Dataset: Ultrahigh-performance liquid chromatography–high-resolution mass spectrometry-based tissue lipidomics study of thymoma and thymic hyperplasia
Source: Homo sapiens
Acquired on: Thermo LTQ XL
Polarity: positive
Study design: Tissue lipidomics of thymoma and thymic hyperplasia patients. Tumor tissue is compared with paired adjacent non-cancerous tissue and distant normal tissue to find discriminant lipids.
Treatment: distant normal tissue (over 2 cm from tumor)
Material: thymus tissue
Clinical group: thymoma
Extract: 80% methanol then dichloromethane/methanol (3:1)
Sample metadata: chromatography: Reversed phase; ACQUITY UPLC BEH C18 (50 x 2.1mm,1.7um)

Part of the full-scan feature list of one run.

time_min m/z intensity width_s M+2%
0.07 102.127 5.4e5 4 -
0.12 102.127 5.7e5 14 -
0.16 102.127 5.3e5 5 -
0.19 132.102 9.7e4 6 -
0.35 102.127 6.7e5 6 -
0.37 138.055 9.0e4 15 -
0.42 384.348 2.0e6 27 2
0.44 118.086 1.6e5 10 -
0.44 338.342 1.2e5 26 -
0.45 406.330 3.4e5 7 -
0.47 102.127 6.3e5 23 -
0.47 132.102 2.7e5 13 -
0.47 116.070 2.0e5 3 -
0.49 204.124 7.1e5 6 -
0.49 388.255 4.1e5 5 -
0.49 432.280 1.2e5 6 -
0.49 114.066 8.9e4 5 -
0.49 104.109 7.9e4 10 -
0.49 358.201 7.9e4 6 -
0.49 476.305 6.2e4 7 -
0.50 162.113 8.5e5 7 -
0.50 344.228 5.4e5 6 -
0.50 300.202 5.0e5 6 -
0.50 137.046 2.2e5 7 -
0.50 126.022 7.6e4 5 -
0.52 104.107 1.6e7 6 -
0.52 132.102 1.2e6 4 -
0.52 118.086 6.3e5 9 -
0.52 305.157 6.1e5 5 -
0.52 261.132 4.2e5 5 -
0.52 116.070 4.1e5 6 -
0.52 132.077 4.1e5 6 -
0.52 349.183 3.4e5 5 -
0.52 130.159 2.7e5 6 -
0.52 256.176 1.8e5 5 -
0.52 393.209 1.4e5 5 -
0.52 159.028 1.4e5 4 -
0.52 217.105 1.3e5 4 -
0.52 175.002 9.4e4 4 -
0.52 126.127 9.0e4 6 -
0.52 422.301 6.1e4 4 -
0.52 437.234 5.9e4 5 -
0.53 275.213 6.3e7 7 1
0.53 549.417 4.3e6 6 2
0.53 235.181 9.3e5 6 -
0.53 218.212 6.0e5 6 -
0.53 297.194 3.8e5 5 -
0.53 158.964 2.8e5 4 -
0.53 166.086 2.8e5 6 -
0.53 321.131 1.8e5 5 -
0.53 409.182 1.5e5 5 -
0.53 453.207 8.9e4 4 -
0.53 106.950 5.9e4 5 -
0.55 104.107 1.0e7 4 -
0.55 425.137 2.8e6 4 2
0.55 409.162 3.0e5 4 -
0.55 365.157 2.3e5 5 -
0.55 262.238 1.5e5 5 -
0.55 313.168 1.4e5 5 -
0.55 276.222 9.9e4 8 -
0.56 132.102 9.2e5 5 -
0.56 246.243 6.2e5 6 -
0.56 479.359 4.9e5 4 -
0.56 275.227 1.2e5 8 -
0.56 811.306 1.2e5 4 -
0.56 275.184 8.3e4 6 -
0.56 275.240 7.6e4 9 -
0.56 275.243 6.0e4 8 -
0.58 104.107 8.2e6 4 -
0.58 650.465 9.1e5 4 4
0.58 839.341 5.9e5 4 9
0.58 398.241 2.5e5 4 -
0.58 290.269 1.6e5 11 -
0.58 773.491 1.0e5 4 17
0.58 789.464 8.1e4 5 -
0.58 198.099 6.1e4 11 -
0.59 453.168 5.2e6 8 3
0.59 404.208 3.0e6 8 1
0.59 437.193 9.5e5 7 -
0.59 518.310 3.8e5 6 -
0.59 414.215 3.3e5 5 -
0.59 387.180 2.3e5 7 -
0.59 689.414 1.4e5 6 -
0.59 449.347 1.1e5 7 -
0.59 228.196 7.2e4 8 -
0.61 393.287 7.7e6 8 1
0.61 867.374 1.5e6 5 8
0.61 274.269 2.8e5 4 -
0.61 384.308 8.1e4 6 -
0.61 296.256 7.5e4 5 -
0.61 318.310 6.9e4 10 -
0.61 148.060 6.2e4 10 -
0.62 432.239 1.4e7 9 2
0.62 362.327 1.4e6 7 -
0.62 421.318 1.3e6 6 -
0.62 376.258 1.8e5 5 -
0.62 710.458 1.7e5 6 -
0.62 768.536 1.7e5 5 13
0.62 192.138 1.5e5 6 -
0.62 340.282 1.0e5 5 -
